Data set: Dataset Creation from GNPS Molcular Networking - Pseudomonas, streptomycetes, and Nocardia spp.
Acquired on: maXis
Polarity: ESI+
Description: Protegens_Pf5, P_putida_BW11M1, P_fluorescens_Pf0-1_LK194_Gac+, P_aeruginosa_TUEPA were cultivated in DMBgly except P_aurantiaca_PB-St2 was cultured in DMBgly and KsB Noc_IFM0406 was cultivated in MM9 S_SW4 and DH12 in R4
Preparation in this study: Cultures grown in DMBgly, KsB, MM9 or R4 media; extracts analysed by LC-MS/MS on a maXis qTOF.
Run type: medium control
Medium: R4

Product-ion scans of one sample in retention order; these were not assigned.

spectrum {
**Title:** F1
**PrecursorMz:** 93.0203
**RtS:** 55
MZ;INTENSITY
82.0141;999
91.0138;527
71.0293;243
65.0384;235
72.0281;211
56.9651;203
80.0342;163
62.0243;159
84.9597;135
77.0374;94
84.0109;85
83.0142;78
72.9391;53
67.0527;52
71.9536;52
81.0258;50
90.9463;48
49.9881;46
63.0247;42
69.0168;41
65.9222;38
70.9590;38
}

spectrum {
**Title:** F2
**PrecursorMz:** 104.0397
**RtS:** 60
MZ;INTENSITY
82.9805;999
56.9649;837
85.0136;574
78.9977;255
90.9876;252
62.9823;238
80.9925;224
64.9775;173
67.0026;170
70.9972;160
84.9604;153
84.0156;144
60.9857;134
97.0142;132
72.9960;129
100.9997;99
86.0163;88
88.9917;82
99.0025;81
69.0180;72
87.0110;63
68.9997;59
}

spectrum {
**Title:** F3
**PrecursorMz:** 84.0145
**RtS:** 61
MZ;INTENSITY
56.9650;999
72.9376;91
80.9922;67
82.0137;58
69.0332;56
62.9812;50
71.9817;50
}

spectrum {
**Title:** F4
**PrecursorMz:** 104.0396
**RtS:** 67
MZ;INTENSITY
56.9646;999
82.9807;702
85.0136;663
84.9601;352
70.9979;278
80.9932;154
62.9823;141
65.9646;133
90.9900;131
69.0000;122
79.0183;108
66.0035;100
60.9867;96
88.0239;90
86.9753;67
87.0110;63
75.0101;55
98.0138;54
57.0291;52
86.0139;49
86.0603;44
63.9683;43
}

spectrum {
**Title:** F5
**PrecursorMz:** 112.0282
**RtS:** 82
MZ;INTENSITY
56.9646;999
82.9806;997
110.0600;188
72.9370;128
84.0150;118
99.9476;105
86.9753;93
68.9827;76
98.9758;75
75.0092;53
90.9469;49
65.0388;48
86.9921;44
82.0649;40
93.0208;39
69.9832;38
71.9298;36
104.0093;34
68.9647;34
93.0335;33
104.9878;33
78.9851;29
}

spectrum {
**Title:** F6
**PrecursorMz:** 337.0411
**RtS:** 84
MZ;INTENSITY
151.0083;999
263.0053;660
244.9946;500
131.0019;467
169.0187;278
149.0121;224
152.0119;63
167.0237;43
223.0493;38
229.9549;31
177.9933;30
264.0099;30
211.9423;29
245.9987;26
239.0206;21
132.0028;19
198.9895;18
245.0873;16
248.9857;16
98.9752;15
150.0192;15
133.9666;14
}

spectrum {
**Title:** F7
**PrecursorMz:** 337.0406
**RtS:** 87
MZ;INTENSITY
151.0083;999
263.0055;637
244.9957;472
131.0017;440
169.0187;361
149.0128;222
223.0495;89
152.0113;87
167.0232;39
247.0494;28
198.9901;26
245.9995;23
244.9515;22
132.0057;21
248.9383;21
112.9909;20
177.9955;18
313.2076;16
191.0018;15
229.9527;14
134.0362;14
243.0239;14
}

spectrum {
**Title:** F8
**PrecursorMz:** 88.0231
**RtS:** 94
MZ;INTENSITY
56.9650;999
70.0651;657
82.9806;277
86.0612;215
72.9369;136
62.9830;107
71.0679;87
81.9378;82
60.9865;62
83.9836;56
55.9346;55
85.9776;54
73.0277;47
86.0962;46
84.9574;43
54.9381;42
60.9571;42
73.9370;41
58.9607;40
68.9417;38
55.9805;33
69.0000;33
}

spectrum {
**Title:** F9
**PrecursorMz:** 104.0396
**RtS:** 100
MZ;INTENSITY
56.9648;999
82.9807;951
84.9601;600
80.9931;488
85.0137;442
70.9985;246
67.0033;229
90.9881;109
99.0061;106
86.0154;98
60.9572;92
87.0101;81
60.9862;78
72.0011;71
89.0091;70
62.9839;63
90.0188;63
58.9401;61
77.0108;60
77.0245;56
88.0235;56
69.0183;55
}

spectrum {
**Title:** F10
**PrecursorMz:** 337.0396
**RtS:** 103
MZ;INTENSITY
151.0083;999
263.0054;517
244.9950;489
131.0018;423
169.0188;290
149.0122;193
245.9973;42
223.0511;37
177.9926;30
264.0088;24
167.0223;24
170.0235;21
112.9899;21
229.9539;20
132.0064;19
71.0861;19
150.0156;19
152.0104;18
155.0007;18
81.0699;17
211.9439;16
119.0021;16
}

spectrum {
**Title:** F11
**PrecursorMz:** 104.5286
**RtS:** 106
MZ;INTENSITY
56.9648;999
82.9808;654
85.0137;279
84.9595;134
90.9893;124
80.9928;119
103.0248;115
67.0028;106
70.9984;104
62.9824;83
78.9969;79
86.0140;66
60.9855;52
88.9522;48
84.0157;38
77.0162;38
85.0328;37
54.9859;35
69.0176;35
86.9943;35
97.9886;35
99.0030;35
}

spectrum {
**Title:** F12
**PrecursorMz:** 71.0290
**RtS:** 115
MZ;INTENSITY
62.0232;999
71.0313;999
56.9644;818
69.0432;578
64.0025;413
53.0183;314
}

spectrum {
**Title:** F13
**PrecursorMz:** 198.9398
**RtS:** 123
MZ;INTENSITY
84.9598;999
110.0090;756
128.0196;457
112.0065;238
66.0189;231
68.9823;231
111.0102;229
86.9929;192
82.0138;190
129.0210;151
130.0172;135
146.0299;84
100.0241;69
67.0199;65
70.9796;63
68.0166;62
84.0114;57
96.9883;56
161.0304;52
83.0152;52
88.9906;51
105.0035;47
}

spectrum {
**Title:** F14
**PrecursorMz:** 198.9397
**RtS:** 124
MZ;INTENSITY
84.9598;999
110.0089;692
128.0195;482
68.9822;256
66.0190;239
111.0101;231
82.0140;218
112.0065;213
86.9929;158
130.0172;152
129.0209;150
146.0302;65
69.9831;61
100.0244;60
67.0200;58
83.0154;58
68.0163;56
96.9884;51
84.0113;50
105.0037;47
70.9799;47
133.0351;38
}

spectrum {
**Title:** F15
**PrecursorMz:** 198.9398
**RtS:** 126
MZ;INTENSITY
84.9598;999
110.0089;715
128.0197;437
66.0190;255
68.9822;246
111.0102;223
112.0066;204
82.0139;196
86.9929;180
129.0208;149
130.0173;123
68.0165;72
67.0200;71
100.0245;69
96.9886;68
84.0117;66
146.0302;62
83.0150;62
70.9798;60
69.9835;48
105.0037;40
88.9905;39
}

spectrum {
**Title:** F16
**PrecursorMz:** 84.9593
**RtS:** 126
MZ;INTENSITY
84.9598;999
56.9645;262
83.0155;79
82.0139;79
82.9806;75
68.9818;47
72.0291;25
80.0345;18
60.9572;12
62.0234;8
69.9575;8
63.0047;7
63.0269;6
68.0492;6
66.0176;6
65.0386;5
73.9537;5
67.0026;5
69.9827;5
}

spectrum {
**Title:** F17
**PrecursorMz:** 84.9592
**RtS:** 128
MZ;INTENSITY
84.9599;999
56.9649;209
82.0138;109
83.0152;72
82.9809;59
68.9826;41
60.9571;19
81.0148;12
69.9590;10
68.0017;7
71.0304;6
66.0182;5
69.9827;5
72.0298;5
}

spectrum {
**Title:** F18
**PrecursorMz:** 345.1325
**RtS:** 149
MZ;INTENSITY
230.0698;999
138.0222;398
212.0592;151
116.0709;135
126.0222;118
231.0730;72
164.0380;56
232.0667;35
70.0652;22
118.0866;14
139.0252;14
194.0488;13
140.0181;12
230.2455;12
213.0627;10
}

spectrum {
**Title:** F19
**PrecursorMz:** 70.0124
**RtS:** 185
MZ;INTENSITY
57.0575;999
56.0496;866
68.0497;271
55.0541;187
60.9860;164
62.9887;160
56.9664;129
}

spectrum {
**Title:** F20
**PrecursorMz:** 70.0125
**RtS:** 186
MZ;INTENSITY
68.0497;999
56.0490;320
67.0206;276
49.9874;232
55.9350;195
}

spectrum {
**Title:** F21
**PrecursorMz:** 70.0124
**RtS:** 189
MZ;INTENSITY
56.9648;999
68.0496;678
57.0578;496
65.9649;349
56.0502;265
62.9894;217
}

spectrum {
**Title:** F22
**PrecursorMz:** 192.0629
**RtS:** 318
MZ;INTENSITY
70.0651;999
98.0602;799
151.1236;14
}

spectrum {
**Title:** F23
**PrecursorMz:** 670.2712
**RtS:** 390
MZ;INTENSITY
261.1234;999
280.0974;817
299.0909;477
477.2036;279
281.0819;217
317.1024;181
244.1297;120
332.1463;115
281.0999;110
262.1273;102
282.0652;93
317.0828;77
345.0759;70
504.2492;69
478.2053;68
299.0702;63
583.2169;63
361.0495;58
413.2666;57
495.2114;57
282.0900;53
565.2057;52
}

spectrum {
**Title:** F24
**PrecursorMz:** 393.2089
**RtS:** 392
MZ;INTENSITY
197.1288;999
198.1321;123
393.2102;116
169.1339;30
72.0809;25
70.0651;17
}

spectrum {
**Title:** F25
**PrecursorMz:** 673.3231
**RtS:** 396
MZ;INTENSITY
299.0921;999
281.0815;498
317.1025;393
300.0956;137
477.2029;110
282.0845;67
318.1067;49
478.2066;30
455.2256;27
449.2083;24
495.2147;22
303.0853;21
301.0963;20
253.0866;19
305.1099;18
483.2203;17
235.0758;16
280.0973;11
261.1250;11
271.0967;11
285.0756;10
283.0851;10
}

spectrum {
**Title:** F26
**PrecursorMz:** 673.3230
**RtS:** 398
MZ;INTENSITY
299.0919;999
281.0814;504
317.1027;404
300.0954;130
477.2030;127
282.0850;68
318.1060;55
455.2253;27
478.2061;27
449.2084;25
301.0962;21
495.2117;21
303.0855;20
483.2206;18
305.1091;17
253.0858;16
235.0757;13
197.1291;12
280.0493;12
271.0968;10
}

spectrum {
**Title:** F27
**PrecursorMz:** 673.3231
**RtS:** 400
MZ;INTENSITY
299.0919;999
281.0814;459
317.1025;413
300.0952;139
477.2028;118
282.0847;59
318.1056;55
478.2061;28
449.2092;22
455.2251;21
303.0854;21
495.2139;21
301.0959;19
301.1134;17
305.1100;17
253.0868;17
280.0503;16
197.1290;16
271.0971;15
483.2207;15
235.0759;14
319.1069;13
}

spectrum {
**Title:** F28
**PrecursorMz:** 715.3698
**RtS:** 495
MZ;INTENSITY
313.1077;999
295.0971;457
331.1183;355
314.1113;146
505.2345;134
296.1003;74
332.1218;56
245.1139;50
506.2374;42
477.2394;28
315.1112;27
319.1246;24
483.2567;23
317.1005;22
511.2509;21
523.2459;16
249.0915;16
267.1018;15
285.1128;13
333.1215;12
211.1448;12
297.0992;11
}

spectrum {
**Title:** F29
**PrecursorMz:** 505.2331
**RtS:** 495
MZ;INTENSITY
313.1078;999
331.1183;419
295.0974;332
314.1111;148
285.1124;146
211.1449;141
267.1025;114
299.1373;112
249.0913;96
303.1229;91
297.1285;76
84.9597;74
296.1089;70
332.1213;70
317.1313;40
315.1406;37
279.1188;36
70.0649;36
294.1311;36
294.0965;33
274.1055;31
86.0970;30
}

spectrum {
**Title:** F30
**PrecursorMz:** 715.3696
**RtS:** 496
MZ;INTENSITY
313.1076;999
295.0971;512
331.1183;364
505.2347;149
314.1108;147
296.1002;72
332.1216;52
506.2377;40
245.1136;34
477.2394;30
483.2571;30
523.2446;21
511.2517;21
315.1109;20
317.1014;19
319.1251;18
267.1023;16
249.0918;16
285.1129;13
297.1022;12
}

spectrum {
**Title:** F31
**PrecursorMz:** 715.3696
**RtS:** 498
MZ;INTENSITY
313.1078;999
295.0972;577
331.1183;343
505.2345;155
314.1109;148
296.1005;82
332.1216;49
506.2380;45
477.2398;31
483.2565;28
315.1118;24
523.2442;24
245.1143;22
319.1256;21
511.2518;21
317.1008;18
249.0918;15
267.1021;15
285.1126;12
297.1006;10
299.0900;10
333.1230;10
}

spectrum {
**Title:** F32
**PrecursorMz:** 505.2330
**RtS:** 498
MZ;INTENSITY
313.1076;999
331.1183;390
295.0969;288
285.1127;156
314.1113;151
211.1446;143
267.1018;96
249.0915;90
303.1233;89
84.9599;82
297.1295;80
299.1366;77
332.1205;56
296.1022;55
317.1299;44
294.1309;44
293.1273;39
315.1406;36
279.1189;28
296.1364;27
212.1478;26
477.2352;26
}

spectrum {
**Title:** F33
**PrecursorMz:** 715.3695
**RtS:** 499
MZ;INTENSITY
313.1077;999
295.0972;564
331.1183;354
314.1111;154
505.2342;151
296.1005;82
332.1219;51
506.2381;44
477.2397;31
483.2569;29
315.1116;22
511.2524;21
523.2460;21
319.1253;21
317.1002;20
249.0919;17
267.1021;16
245.1138;12
285.1122;12
297.1012;10
507.2413;10
301.1141;10
}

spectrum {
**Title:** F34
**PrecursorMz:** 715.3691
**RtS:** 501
MZ;INTENSITY
313.1076;999
295.0970;583
331.1181;352
505.2343;160
314.1109;152
296.1001;82
332.1215;49
506.2377;44
477.2392;32
483.2563;29
315.1112;23
523.2454;21
511.2513;21
319.1245;19
267.1017;18
317.1007;17
249.0914;16
285.1130;13
299.0900;13
297.1013;13
}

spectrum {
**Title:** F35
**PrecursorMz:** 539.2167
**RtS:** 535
MZ;INTENSITY
329.0813;999
301.0865;787
283.0756;377
319.0973;310
347.0919;301
211.1441;184
330.0843;182
302.0898;150
245.1287;118
253.9990;115
282.0659;71
348.0944;68
267.1105;62
313.1040;60
284.0790;57
296.1105;45
327.1150;43
295.1069;41
320.0995;40
299.1002;37
297.1209;37
264.0556;36
}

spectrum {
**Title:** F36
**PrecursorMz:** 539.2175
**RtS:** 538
MZ;INTENSITY
329.0814;999
301.0864;800
283.0757;391
347.0917;302
319.0966;297
330.0847;188
211.1449;164
245.1286;127
302.0892;122
253.9993;97
284.0799;75
267.1114;64
313.1045;59
295.1057;55
348.0950;51
320.0992;46
297.1282;43
282.0660;42
327.1511;38
298.1070;35
327.2331;35
293.1273;33
}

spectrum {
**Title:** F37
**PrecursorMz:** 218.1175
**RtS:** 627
MZ;INTENSITY
177.1026;999
218.1179;287
147.1048;133
135.0556;130
178.1060;119
176.0952;67
190.1232;52
107.0601;51
200.2019;50
131.0015;49
88.0757;47
188.0941;27
106.0865;23
216.1582;23
148.1082;20
149.0123;19
146.0972;19
202.0875;18
96.0444;17
70.0652;17
174.0921;16
108.0448;16
}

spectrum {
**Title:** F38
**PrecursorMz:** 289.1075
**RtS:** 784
MZ;INTENSITY
245.1292;999
287.1402;229
137.0605;197
246.1323;181
244.1215;138
151.0397;122
226.1231;116
133.0286;88
91.0545;68
250.1344;65
227.1207;53
287.1841;51
251.1182;39
136.0759;36
219.0919;34
175.0637;29
121.0649;28
263.1181;26
247.1339;26
70.0652;25
228.1206;24
105.0695;23
}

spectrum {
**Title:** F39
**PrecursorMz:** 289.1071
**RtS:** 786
MZ;INTENSITY
245.1292;999
287.1402;281
137.0601;243
246.1321;212
244.1214;155
226.1231;132
227.1186;94
133.0286;82
151.0394;80
250.1349;74
287.1826;49
91.0542;40
219.0907;40
136.0760;37
201.0801;27
247.1332;27
226.2161;26
263.1167;23
251.1196;22
121.0653;21
245.1058;21
159.0660;20
}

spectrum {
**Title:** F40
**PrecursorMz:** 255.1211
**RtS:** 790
MZ;INTENSITY
212.1313;999
137.0579;268
213.1356;170
80.0236;57
226.1472;45
197.1080;43
199.0540;41
109.0625;38
96.0184;34
255.1208;30
91.0545;28
131.0022;24
213.1089;24
211.1229;22
93.0308;21
163.1360;20
138.0604;17
70.0655;16
148.1115;16
184.0983;16
100.0763;15
212.2017;15
}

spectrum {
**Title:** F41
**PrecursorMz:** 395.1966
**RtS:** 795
MZ;INTENSITY
395.1973;999
295.1446;225
296.1485;42
195.0927;19
311.1406;9
207.0920;7
283.1657;5
393.1821;5
284.1293;5
}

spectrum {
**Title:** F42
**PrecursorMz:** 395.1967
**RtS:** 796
MZ;INTENSITY
395.1973;999
295.1447;205
296.1480;45
195.0920;16
311.1407;9
207.0921;9
284.1287;8
249.1391;6
283.1665;6
168.0652;5
}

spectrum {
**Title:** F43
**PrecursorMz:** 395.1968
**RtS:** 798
MZ;INTENSITY
395.1971;999
295.1447;214
296.1481;42
195.0924;20
284.1299;15
311.1392;12
238.1227;8
207.0933;8
70.0649;8
168.0663;7
393.2183;6
393.1791;5
197.1075;5
208.0950;5
}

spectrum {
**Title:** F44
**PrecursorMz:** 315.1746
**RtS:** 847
MZ;INTENSITY
257.1291;999
237.1278;220
271.1451;200
258.1329;158
273.1358;90
274.1380;52
110.0608;47
238.1325;46
272.1483;44
86.0967;42
70.0652;41
105.0698;39
126.0913;37
213.1382;36
299.1396;34
202.0858;34
226.2173;33
315.1754;31
131.0009;31
95.0862;30
215.1178;30
212.2000;27
}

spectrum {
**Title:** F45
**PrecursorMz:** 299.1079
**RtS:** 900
MZ;INTENSITY
239.0823;999
280.1340;542
252.1389;477
226.2176;184
281.0927;172
234.1285;132
299.1084;128
240.0865;125
215.0825;124
253.1416;109
281.1371;86
253.0977;83
268.2291;60
86.0963;57
254.1781;54
296.2124;54
131.0017;50
200.0718;48
226.1233;47
297.2172;45
95.0855;44
130.0652;42
}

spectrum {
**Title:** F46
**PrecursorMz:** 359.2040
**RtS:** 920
MZ;INTENSITY
357.2251;999
226.2172;478
177.0887;300
227.2202;205
183.0922;200
315.1780;166
225.1385;125
207.0988;86
111.0917;82
263.1170;78
357.2572;59
178.0890;57
357.1984;52
293.2782;51
315.1511;45
214.1237;43
285.1047;42
105.0335;40
310.2854;39
300.1628;37
292.2738;37
271.1436;36
}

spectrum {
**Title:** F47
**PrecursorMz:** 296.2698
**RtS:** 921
MZ;INTENSITY
226.2171;999
227.2205;188
71.0604;121
296.2701;34
228.2239;13
}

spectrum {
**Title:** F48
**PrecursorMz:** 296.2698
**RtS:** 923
MZ;INTENSITY
226.2171;999
227.2204;175
71.0604;103
296.2701;31
228.2231;14
}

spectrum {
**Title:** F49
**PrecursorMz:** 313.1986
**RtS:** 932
MZ;INTENSITY
313.1992;999
271.1522;170
226.2169;75
273.1599;65
268.1938;42
272.1550;33
254.2486;18
198.1855;16
147.0811;14
128.0710;13
227.2204;12
274.1640;12
259.1450;10
269.1987;10
267.1485;10
253.1695;9
131.0019;9
70.0655;8
152.1075;8
91.0548;7
268.1350;6
81.0703;5
}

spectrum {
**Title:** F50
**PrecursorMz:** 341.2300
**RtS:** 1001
MZ;INTENSITY
341.2304;999
227.1260;945
254.2486;459
297.1396;361
229.1416;344
339.1866;127
228.1289;108
298.1428;103
255.2521;79
240.2327;67
324.3007;45
147.0810;42
114.1030;40
226.2168;38
230.1451;30
296.3063;21
71.0605;17
299.1454;14
84.0807;13
70.0654;12
296.1295;11
131.0022;11
}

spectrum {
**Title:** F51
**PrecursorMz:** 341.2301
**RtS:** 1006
MZ;INTENSITY
341.2307;999
227.1261;919
229.1416;368
254.2485;154
228.1292;125
240.2330;49
230.1455;44
297.1390;35
226.2171;35
255.2524;27
324.3008;19
339.1872;17
298.1424;13
147.0798;11
95.0860;11
71.0605;10
}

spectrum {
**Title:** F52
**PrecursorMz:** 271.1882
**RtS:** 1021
MZ;INTENSITY
271.1887;999
254.2484;132
131.0023;43
149.0129;20
255.2519;19
177.0078;18
227.1181;11
226.1225;7
111.0805;7
201.1022;6
91.0546;6
95.0856;6
251.1183;6
224.2366;5
226.1118;5
}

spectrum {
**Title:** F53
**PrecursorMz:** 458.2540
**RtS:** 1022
MZ;INTENSITY
191.1072;999
147.0807;242
192.1105;140
264.1599;36
148.0840;24
325.2491;19
88.0762;14
193.1129;14
118.0866;12
296.2598;11
226.2171;11
}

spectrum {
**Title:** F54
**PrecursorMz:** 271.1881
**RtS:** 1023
MZ;INTENSITY
271.1886;999
254.2486;472
255.2520;98
131.0019;56
149.0124;25
177.0079;22
201.1020;10
200.0939;10
256.2551;9
251.1202;8
226.1223;7
111.0798;7
184.0764;7
226.1473;7
81.0699;7
135.0302;7
227.1181;7
211.0867;7
70.0651;6
95.0866;6
167.0227;6
243.1508;5
}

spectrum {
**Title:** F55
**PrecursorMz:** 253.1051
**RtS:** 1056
MZ;INTENSITY
135.0419;999
228.1391;105
238.1225;103
136.0456;101
212.1075;99
146.0602;79
210.1283;78
186.1289;69
131.0015;52
211.1120;48
161.0303;44
93.0578;40
111.0068;32
86.0970;32
147.0676;31
149.0122;28
85.0285;28
92.0494;27
198.0923;27
203.0817;25
85.0650;23
81.0697;21
}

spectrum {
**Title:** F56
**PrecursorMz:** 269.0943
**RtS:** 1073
MZ;INTENSITY
241.0979;999
223.0870;360
131.0018;277
196.0760;273
242.1009;180
195.0923;167
177.0076;139
149.0130;134
269.0927;99
224.0904;66
251.1184;46
195.0564;44
181.0767;36
197.0797;34
196.0961;33
251.0821;30
111.0804;29
95.0855;27
69.0695;26
81.0696;25
135.0309;23
167.0220;22
}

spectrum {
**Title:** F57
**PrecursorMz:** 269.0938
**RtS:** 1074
MZ;INTENSITY
241.0978;999
223.0872;328
196.0763;273
131.0018;189
242.1010;173
195.0921;150
269.0927;84
149.0129;81
177.0077;73
224.0909;64
195.0561;55
251.0825;39
181.0773;36
197.0794;31
251.1188;28
95.0854;21
226.1496;20
81.0701;19
267.1500;16
243.1024;15
91.0538;14
109.1012;14
}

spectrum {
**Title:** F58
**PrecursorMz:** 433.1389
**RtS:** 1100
MZ;INTENSITY
433.1397;999
301.0610;165
238.1234;54
302.0649;30
226.2176;26
254.2478;24
282.2818;15
89.0595;14
210.1277;14
239.1260;11
131.0027;10
220.1346;10
263.1246;9
323.1575;9
328.3221;8
431.2866;8
70.0652;8
318.1320;8
81.0702;7
149.0124;7
95.0857;7
133.0661;7
}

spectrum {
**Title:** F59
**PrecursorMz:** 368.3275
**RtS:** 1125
MZ;INTENSITY
254.2486;999
366.2913;338
282.2800;194
255.2519;194
86.0602;125
310.2284;49
283.2823;39
352.3326;23
306.2805;22
267.1733;22
256.2551;19
114.1029;16
140.1179;16
339.3022;16
324.2431;15
207.1133;15
323.2371;14
184.0995;14
308.1291;11
309.1324;11
226.1458;10
311.2315;10
}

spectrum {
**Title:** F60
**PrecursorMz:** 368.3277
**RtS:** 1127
MZ;INTENSITY
254.2485;999
366.2911;663
282.2799;216
255.2520;179
86.0602;119
310.2286;111
283.2823;39
311.2324;26
352.3328;23
226.1470;22
339.3020;21
207.1134;18
140.1185;18
267.1736;17
184.1000;16
306.2797;16
114.1030;15
256.2549;14
226.2175;12
323.2371;11
324.2421;11
224.1653;11
}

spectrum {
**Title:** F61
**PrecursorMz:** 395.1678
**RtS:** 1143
MZ;INTENSITY
395.1683;999
353.1926;239
297.1299;197
254.0752;158
354.1990;135
209.0789;60
226.2171;47
298.1353;45
259.1700;30
310.1377;30
254.2484;26
227.1284;25
294.2801;23
355.2004;22
255.0789;21
249.1095;19
191.0677;17
306.2794;13
206.0879;13
299.1259;10
169.0477;10
156.1385;9
}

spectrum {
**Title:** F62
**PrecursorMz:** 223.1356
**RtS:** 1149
MZ;INTENSITY
223.1357;999
196.1127;384
208.1124;240
91.0544;114
207.1048;109
206.0970;67
209.1170;60
197.1158;60
193.0889;57
180.0810;40
194.0965;39
211.1002;28
149.0240;25
181.0881;20
148.0760;18
176.1440;16
95.0861;15
111.0554;13
198.1275;13
131.0016;12
195.1045;12
220.1128;11
}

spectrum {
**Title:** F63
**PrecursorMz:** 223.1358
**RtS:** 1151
MZ;INTENSITY
223.1359;999
196.1126;592
208.1125;255
207.1045;130
197.1159;86
193.0888;64
209.1184;62
206.0972;61
91.0545;49
180.0812;44
194.0961;40
181.0887;30
195.1034;18
149.0239;16
211.0995;15
107.0857;13
131.0015;12
148.0758;10
220.1133;10
179.0861;10
198.1271;10
178.0779;9
}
